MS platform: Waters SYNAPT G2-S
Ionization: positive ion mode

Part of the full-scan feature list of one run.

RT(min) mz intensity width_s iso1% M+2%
0.71 243.230 3.4e2 14 - -
0.71 179.185 2.9e2 8 - -
0.73 370.249 9.1e2 11 - -
0.73 235.186 5.2e2 25 - -
0.73 116.921 4.8e2 5 - -
0.73 230.884 4.4e2 13 - -
0.73 226.915 3.9e2 14 - -
0.73 295.119 3.6e2 6 - -
0.73 267.976 3.3e2 10 - -
0.73 139.979 3.1e2 10 - -
0.75 257.902 6.9e2 16 - -
0.75 177.909 4.7e2 12 - -
0.75 219.879 4.7e2 9 - -
0.75 251.890 4.2e2 7 - -
0.75 302.882 2.8e2 6 - -
0.76 412.826 1.1e3 15 - -
0.76 259.914 8.8e2 19 - -
0.76 370.864 7.7e2 20 - -
0.76 286.950 4.6e2 14 - -
0.76 208.923 3.7e2 15 - -
0.76 333.867 3.5e2 8 - -
0.76 334.218 3.2e2 8 - -
0.78 312.207 9.3e2 8 - -
0.78 194.940 6.5e2 20 - -
0.78 186.930 6.1e2 21 - -
0.78 257.169 5.0e2 12 - -
0.78 313.842 4.6e2 9 - -
0.78 414.902 4.3e2 18 - -
0.78 251.928 3.8e2 8 - -
0.78 118.915 3.3e2 12 - -
0.78 135.989 3.2e2 6 - -
0.80 273.918 6.4e2 19 - -
0.80 239.254 6.2e2 18 - -
0.80 157.963 4.8e2 13 - -
0.80 310.880 4.0e2 8 - -
0.80 345.862 3.9e2 6 - -
0.81 168.922 7.8e2 21 - -
0.81 397.855 6.4e2 6 - -
0.81 331.869 6.4e2 19 - -
0.81 133.062 4.3e2 7 - -
0.81 238.915 4.2e2 8 - -
0.81 304.265 3.9e2 13 - -
0.84 281.147 5.2e2 5 - -
0.84 211.906 4.9e2 19 - -
0.84 178.129 4.7e2 12 - -
0.84 305.900 4.1e2 11 - -
0.84 254.889 4.0e2 10 - -
0.84 250.139 3.8e2 11 - -
0.84 273.922 3.6e2 6 - -
0.84 401.401 3.5e2 6 - -
0.86 191.925 9.0e2 39 - -
0.86 161.135 7.9e2 18 - -
0.86 112.973 5.4e2 32 - -
0.86 193.167 5.3e2 9 - -
0.86 309.205 4.8e2 20 - -
0.86 220.229 4.0e2 12 - -
0.88 138.949 7.7e2 37 - -
0.88 359.214 5.1e2 10 - -
0.88 205.205 4.3e2 15 - -
0.88 507.450 3.6e2 9 - -
0.88 265.927 3.0e2 10 - -
0.89 283.163 7.0e2 8 - -
0.89 221.910 5.6e2 32 - -
0.89 215.877 5.5e2 12 - -
0.89 159.970 4.6e2 8 - -
0.89 165.130 4.5e2 32 - -
0.91 114.960 2.2e3 14 - -
0.91 293.876 1.9e3 9 - -
0.91 278.861 1.4e3 47 - -
0.91 259.876 1.0e3 18 - -
0.91 260.914 8.1e2 4 - -
0.91 267.925 5.4e2 23 - -
0.91 216.886 5.3e2 21 - -
0.91 219.070 5.0e2 5 - -
0.91 186.945 4.8e2 13 - -
0.91 117.955 3.9e2 7 - -
0.91 186.925 3.7e2 12 - -
0.91 457.170 3.6e2 5 - -
0.93 185.900 1.3e3 41 - -
0.93 247.884 1.1e3 8 - -
0.93 298.867 6.1e2 8 - -
0.93 206.928 5.6e2 9 - -
0.93 159.119 5.0e2 6 - -
0.93 319.896 4.5e2 7 - -
0.93 368.308 4.2e2 11 - -
0.93 371.246 3.8e2 6 - -
0.95 168.958 1.6e3 7 - -
0.95 189.953 6.6e2 43 - -
0.95 254.913 5.5e2 7 - -
0.96 280.899 2.8e3 7 - -
0.96 181.992 2.4e3 4 - -
0.96 140.959 1.9e3 7 - -
0.96 209.992 1.5e3 6 - -
0.96 236.865 1.2e3 7 - -
0.96 118.915 8.7e2 5 - -
0.96 177.962 7.4e2 15 - -
0.96 335.228 7.1e2 22 - -
0.96 342.280 6.4e2 22 - -
0.96 145.034 6.2e2 4 - -
0.98 192.948 6.0e3 5 - -
0.98 136.929 4.3e3 8 - -
0.98 104.001 3.6e3 5 - -
0.98 262.884 3.4e3 6 - -
0.98 286.876 2.4e3 6 - -
0.98 347.861 2.2e3 6 - -
0.98 208.923 1.4e3 7 - -
0.98 252.929 1.4e3 6 - -
0.98 246.907 1.1e3 6 - -
0.98 277.899 1.1e3 8 - -
0.98 396.850 9.7e2 6 - -
0.98 441.191 9.4e2 5 - -
0.98 266.915 9.3e2 6 - -
0.98 223.114 8.8e2 5 - -
0.98 355.855 8.2e2 4 - -
0.98 202.865 7.8e2 4 - -
0.98 302.886 7.8e2 6 - -
0.98 287.918 7.2e2 18 - -
0.98 251.891 5.7e2 5 - -
1.00 319.231 1.0e4 6 26 -
1.00 295.225 9.4e3 6 21 -
1.00 170.931 8.4e3 5 - -
1.00 201.897 7.8e3 6 - -
1.00 344.918 6.5e3 5 - -
1.00 186.929 5.9e3 4 - -
1.00 186.907 5.8e3 6 - -
1.00 156.891 4.3e3 6 - -
1.00 279.892 4.1e3 6 - -
1.00 218.924 3.5e3 5 - -
1.00 202.905 3.5e3 6 - -
1.00 220.888 3.4e3 6 - -
1.00 229.909 3.0e3 5 - -
1.00 194.944 2.9e3 6 - -
1.00 247.912 2.9e3 6 - -
1.00 474.909 2.8e3 4 - -
1.00 158.928 2.7e3 5 - -
1.00 188.925 2.5e3 5 - -
1.00 331.885 2.4e3 6 - -
1.00 219.911 2.4e3 6 - -
1.00 392.872 2.3e3 7 - -
1.00 258.875 2.2e3 6 - -
1.00 318.913 2.0e3 4 - -
1.00 293.209 2.0e3 6 - -
1.00 228.910 1.9e3 6 - -
1.00 184.891 1.9e3 7 - -
1.00 264.921 1.9e3 5 - -
1.00 270.895 1.9e3 5 - -
1.00 212.914 1.7e3 5 - -
1.00 360.895 1.7e3 5 - -
1.00 305.267 1.7e3 5 - -
1.00 248.942 1.7e3 5 - -
1.00 266.904 1.7e3 5 - -
1.00 449.222 1.6e3 4 - -
1.00 203.931 1.6e3 5 - -
1.00 350.878 1.6e3 5 - -
1.00 184.967 1.6e3 4 - -
1.00 425.216 1.6e3 5 - -
1.00 320.281 1.6e3 5 - -
1.00 328.937 1.6e3 4 - -
1.00 234.901 1.5e3 6 - -
1.00 112.000 1.5e3 5 - -
1.00 451.239 1.5e3 5 - -
1.00 255.961 1.3e3 5 - -
1.00 174.905 1.3e3 8 - -
1.00 164.948 1.2e3 5 - -
1.00 465.199 1.1e3 5 - -
1.00 251.152 1.1e3 5 - -
1.00 490.887 1.1e3 4 - -
1.00 297.907 9.3e2 6 - -
1.00 144.991 9.1e2 6 - -
1.00 467.214 9.1e2 8 - -
1.00 212.930 9.1e2 4 - -
1.00 181.060 8.6e2 4 - -
1.00 279.244 8.5e2 4 - -
1.00 343.205 8.3e2 4 - -
1.00 292.896 8.3e2 7 - -
1.00 209.097 7.6e2 4 - -
1.00 342.886 7.2e2 7 - -
1.00 195.078 6.8e2 6 - -
1.00 360.917 6.1e2 4 - -
1.00 380.339 5.3e2 8 - -
1.01 238.902 1.1e4 5 9 58
1.01 110.002 7.7e3 5 - -
1.01 321.247 7.5e3 7 24 -
1.01 182.968 7.0e3 5 - -
1.01 105.956 6.1e3 7 - -
1.01 242.898 5.3e3 5 - -
1.01 149.953 4.6e3 6 - -
1.01 140.915 4.5e3 5 - -
1.01 194.903 4.4e3 5 - -
1.01 222.921 3.8e3 5 - -
1.01 125.982 3.6e3 6 - -
1.01 254.878 3.2e3 7 - -
1.01 107.953 3.1e3 7 - -
1.01 224.919 2.8e3 5 - -
1.01 100.949 2.8e3 7 - -
1.01 303.249 2.5e3 4 26 -
1.01 109.952 2.5e3 5 - -
1.01 256.876 2.5e3 7 - -
1.01 196.900 2.4e3 5 - -
1.01 151.950 2.3e3 6 - -
